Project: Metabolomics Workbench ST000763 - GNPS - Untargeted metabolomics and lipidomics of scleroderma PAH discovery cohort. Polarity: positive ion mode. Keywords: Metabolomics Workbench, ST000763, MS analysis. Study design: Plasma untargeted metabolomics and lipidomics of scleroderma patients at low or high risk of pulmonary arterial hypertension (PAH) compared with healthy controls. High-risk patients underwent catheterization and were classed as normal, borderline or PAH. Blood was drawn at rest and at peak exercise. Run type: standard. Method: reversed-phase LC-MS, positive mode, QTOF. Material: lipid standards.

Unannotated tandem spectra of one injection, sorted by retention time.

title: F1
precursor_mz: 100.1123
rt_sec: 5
mass_to_charge: [55.055,100.110,83.084,53.040,54.892]
int: [100,71,67,5,1]

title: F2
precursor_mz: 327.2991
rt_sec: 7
mass_to_charge: [98.985,174.991,251.003,215.023,152.062,80.975,100.115,251.045,153.071,88.113,146.920,233.038,228.072,77.041,228.100,206.989,168.056,155.082,153.061,171.074,228.085,204.934]
int: [100,79,56,30,23,18,17,16,14,11,9,8,7,5,4,4,3,3,3,3,2,2]

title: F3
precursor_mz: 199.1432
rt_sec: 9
mass_to_charge: [157.976,199.147,98.963,116.947,98.976,138.967,57.937,144.956,71.961,85.944,181.081,158.008,115.046,113.987,157.095]
int: [100,30,26,19,17,15,8,4,4,3,3,3,3,3,2]

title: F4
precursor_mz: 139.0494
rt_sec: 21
mass_to_charge: [121.034,93.041,66.033,95.056,68.048,97.035]
int: [100,49,11,10,3,2]

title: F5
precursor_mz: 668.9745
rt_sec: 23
mass_to_charge: [668.972,268.999,186.995,432.992,422.952,104.993,586.967,586.994,433.022,350.994]
int: [100,64,26,23,16,10,4,4,4,2]

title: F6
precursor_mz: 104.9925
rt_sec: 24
mass_to_charge: [64.016,59.070,61.090,50.018,64.074]
int: [100,5,2,2,1]

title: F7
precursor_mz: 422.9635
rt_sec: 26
mass_to_charge: [186.994,422.962,104.992]
int: [100,47,24]

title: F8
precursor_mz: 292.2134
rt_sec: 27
mass_to_charge: [248.010,292.218,164.917,118.084,59.056]
int: [100,81,61,26,12]

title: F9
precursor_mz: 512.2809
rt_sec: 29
mass_to_charge: [512.279,100.112,413.177,450.043,83.090,125.109,452.020,364.087]
int: [100,10,3,2,2,1,1,1]

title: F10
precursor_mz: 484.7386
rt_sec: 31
mass_to_charge: [81.068,425.122,387.180,98.094,97.080]
int: [100,72,69,26,12]

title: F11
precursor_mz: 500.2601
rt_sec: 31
mass_to_charge: [387.183,114.089,483.337,105.073,349.959,379.921,88.076,440.112,173.972,379.960,121.063]
int: [100,46,30,28,26,20,16,14,14,13,4]

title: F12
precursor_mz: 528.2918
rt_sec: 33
mass_to_charge: [528.296,100.114,281.136,119.093,114.094]
int: [100,27,15,14,5]

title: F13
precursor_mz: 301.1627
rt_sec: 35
mass_to_charge: [180.979,241.000,241.042,196.934,132.934,242.060,240.977]
int: [100,22,7,5,3,1,1]

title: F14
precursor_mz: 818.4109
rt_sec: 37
mass_to_charge: [415.213,432.239,818.411,387.179,404.210,119.086,281.139,135.078,267.124,295.122,105.069,397.213]
int: [100,59,39,25,19,11,7,5,4,4,2,1]

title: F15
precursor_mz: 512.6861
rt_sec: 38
mass_to_charge: [327.202,133.088,98.100,415.218,81.073,89.061,495.405,177.116,281.132,100.115,415.205,239.145,89.071,415.189,119.081]
int: [100,19,15,14,11,8,7,7,5,5,4,3,3,2,1]

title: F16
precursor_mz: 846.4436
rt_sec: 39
mass_to_charge: [415.213,432.238,846.439,119.085,281.138,135.080,460.273,295.120,397.192]
int: [100,50,33,13,6,3,2,2,1]

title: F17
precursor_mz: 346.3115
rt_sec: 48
mass_to_charge: [329.003,346.311,98.985,252.999,174.992,288.252,329.089,250.993,176.992,133.066,286.001,113.060,80.979,198.966,329.165,327.999,244.923,182.022,59.065,55.023,212.236,100.112]
int: [100,45,43,29,28,20,12,9,9,6,5,4,3,2,2,2,2,2,2,2,1,1]

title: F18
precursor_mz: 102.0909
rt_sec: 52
mass_to_charge: [102.094,60.047,60.084,58.065,58.072,85.092,74.100,72.084]
int: [100,92,12,4,3,3,2,1]

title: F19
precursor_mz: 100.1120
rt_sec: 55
mass_to_charge: [55.057,83.088,100.114,53.041,54.893,55.082]
int: [100,79,78,4,1,1]

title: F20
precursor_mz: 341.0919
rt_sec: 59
mass_to_charge: [341.092,280.923,152.058,220.937,154.933,236.916,296.961,229.036,166.080,296.924,265.063,254.859,152.917]
int: [100,41,17,8,7,6,5,4,3,2,2,2,2]

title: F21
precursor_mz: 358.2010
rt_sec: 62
mass_to_charge: [341.097,256.967,297.998,358.203,229.043,233.039]
int: [100,48,15,8,7,3]

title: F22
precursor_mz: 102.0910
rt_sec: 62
mass_to_charge: [60.047,102.094,60.084,58.068,72.081,57.074]
int: [100,72,8,4,2,1]

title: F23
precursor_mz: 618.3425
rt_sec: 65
mass_to_charge: [618.343,100.112,519.233,279.125,559.286,133.059,83.089,290.157,289.144]
int: [100,12,12,6,2,2,1,1,1]

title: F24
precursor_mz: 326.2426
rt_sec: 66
mass_to_charge: [98.984,267.173,59.064,267.182,155.045,326.247,211.100]
int: [100,92,83,69,53,40,11]

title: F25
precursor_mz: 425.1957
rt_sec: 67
mass_to_charge: [365.138,136.934,309.075,253.011,304.925,249.054,172.977,196.959,192.988,196.949,118.920]
int: [100,39,29,22,15,12,11,10,8,5,4]

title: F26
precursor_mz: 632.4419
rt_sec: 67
mass_to_charge: [366.279,100.113,632.434,267.170,211.110,267.183,155.047,119.085,265.109,533.247,119.059]
int: [100,25,11,9,6,6,4,3,2,2,1]

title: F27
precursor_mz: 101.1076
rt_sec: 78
mass_to_charge: [56.061,84.090,59.064,55.057,54.046]
int: [100,98,96,44,30]

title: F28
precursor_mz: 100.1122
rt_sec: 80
mass_to_charge: [55.058,83.087,100.114,53.042]
int: [100,74,70,3]

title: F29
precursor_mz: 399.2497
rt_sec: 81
mass_to_charge: [338.964,399.247,256.964,199.075,299.154,59.062,339.020]
int: [100,55,38,15,12,5,4]

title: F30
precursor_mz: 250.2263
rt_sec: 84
mass_to_charge: [250.227,208.184,166.133,100.113,124.086,83.083,125.070,127.995,231.954]
int: [100,46,12,11,10,3,3,2,1]

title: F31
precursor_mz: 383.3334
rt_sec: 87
mass_to_charge: [383.329,322.994,339.002,130.937,154.931,279.078,260.946,325.285,218.914,202.971,158.905,172.951,172.988,112.920,172.974]
int: [100,34,17,13,11,9,8,7,6,6,5,3,3,3,2]

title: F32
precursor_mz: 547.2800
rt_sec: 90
mass_to_charge: [530.385,530.351,503.016,59.062,247.202,165.098,59.071]
int: [100,40,39,30,27,22,7]

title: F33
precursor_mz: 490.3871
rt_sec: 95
mass_to_charge: [100.113,490.382,83.084,473.136,245.134]
int: [100,75,15,10,7]

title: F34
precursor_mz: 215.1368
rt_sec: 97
mass_to_charge: [113.951,154.976,71.942,69.962,131.960,112.921,154.930,174.004,215.134,54.941,156.005,155.002]
int: [100,90,18,13,13,8,7,4,4,2,2,2]

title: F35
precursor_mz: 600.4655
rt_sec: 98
mass_to_charge: [600.460,415.252,100.116,133.086,583.439,177.113,89.061,265.162]
int: [100,19,7,5,4,3,2,1]

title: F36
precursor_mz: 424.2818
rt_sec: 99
mass_to_charge: [407.258,424.283,155.012,325.283,239.152,253.250,363.945,325.302,259.986,109.105,407.336,98.984,95.089,214.997,364.028,71.089]
int: [100,65,22,15,14,8,6,4,4,3,3,3,3,2,2,1]

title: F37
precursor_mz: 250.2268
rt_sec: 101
mass_to_charge: [250.230,166.135,208.177,124.085,100.114,124.092,191.156,231.960,208.125,123.081]
int: [100,82,59,36,21,12,12,9,4,3]

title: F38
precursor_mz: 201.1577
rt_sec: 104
mass_to_charge: [159.971,98.977,201.160,100.958,118.945,99.980,140.005,96.961,54.989,157.089,100.113,59.934,101.063,159.994,160.038,100.046,158.992,159.111]
int: [100,88,83,32,25,22,18,15,13,13,13,11,10,10,8,8,3,3]

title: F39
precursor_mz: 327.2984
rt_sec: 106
mass_to_charge: [98.985,174.992,251.000,327.299,152.062,215.023,251.048,228.091,100.113,153.070,233.035,168.057,229.095,310.180,77.040,240.150,80.976,146.917,215.039,309.059,197.132,267.030,151.054,226.118,202.087,171.076,155.087,187.024]
int: [100,70,54,32,28,27,25,19,17,17,16,12,7,6,6,5,5,4,4,4,4,4,4,3,3,3,3,3]

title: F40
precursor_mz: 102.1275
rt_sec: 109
mass_to_charge: [60.047,102.129,60.084,58.069,74.098,61.070,84.084]
int: [100,93,10,9,5,1,1]

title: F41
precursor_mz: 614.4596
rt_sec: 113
mass_to_charge: [532.339,614.464,473.266,451.219,100.113,511.249,554.313,104.108,516.357,203.006,146.983,262.082,327.292,83.082,498.289,409.181]
int: [100,73,36,22,11,10,7,5,3,2,2,2,1,1,1,1]

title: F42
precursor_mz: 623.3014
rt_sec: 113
mass_to_charge: [623.299,563.276,507.243,507.263,492.345,430.174,448.175,460.187,104.109,492.365,605.264,492.322,504.190]
int: [100,30,11,10,7,7,7,5,5,3,2,2,1]

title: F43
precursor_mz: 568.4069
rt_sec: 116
mass_to_charge: [510.357,184.074,568.408,492.346,104.108]
int: [100,13,13,7,3]

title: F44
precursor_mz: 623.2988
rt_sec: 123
mass_to_charge: [623.299,563.270,492.354,507.263,563.291,104.106,561.056,502.987,492.330,532.339,507.237,448.177,251.971,237.941,395.045,562.910,507.213,460.165,297.025,541.218,59.070,442.920]
int: [100,15,15,14,10,10,7,6,6,3,2,2,2,2,2,2,2,2,1,1,1,1]

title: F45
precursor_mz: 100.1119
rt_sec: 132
mass_to_charge: [55.058,83.088,100.114,53.041]
int: [100,79,73,5]

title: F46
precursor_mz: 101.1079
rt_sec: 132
mass_to_charge: [101.110,84.090,59.062,56.060,55.056,83.084,60.045]
int: [100,39,32,26,16,1,1]

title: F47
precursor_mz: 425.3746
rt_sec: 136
mass_to_charge: [425.373,100.113,407.255,172.981,244.918,259.005,365.009,327.292,326.283,239.149,216.969,304.970,215.025,286.944,216.953,364.993,304.946,260.958,155.009,59.066,88.114,321.015,326.297]
int: [100,72,42,37,32,21,20,18,18,18,13,10,9,9,6,5,4,4,4,4,4,3,2]

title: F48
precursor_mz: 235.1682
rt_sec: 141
mass_to_charge: [235.166,179.106,193.917,98.978,218.099]
int: [100,18,12,8,7]

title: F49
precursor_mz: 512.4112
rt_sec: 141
mass_to_charge: [512.418,89.061,327.195,184.072,133.087]
int: [100,11,9,4,3]

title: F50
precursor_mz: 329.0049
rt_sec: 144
mass_to_charge: [329.003,98.983,174.986,252.999,176.989,251.002,118.942,80.973,284.915,100.114]
int: [100,96,51,39,26,22,12,10,9,6]

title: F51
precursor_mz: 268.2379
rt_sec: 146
mass_to_charge: [143.153,191.153,251.187,209.170,100.115,98.984,84.080,149.023,125.036,152.107,59.056,126.098,167.157,126.088,125.071,85.034,184.107]
int: [100,86,81,40,36,35,33,29,20,16,14,13,12,10,10,8,6]
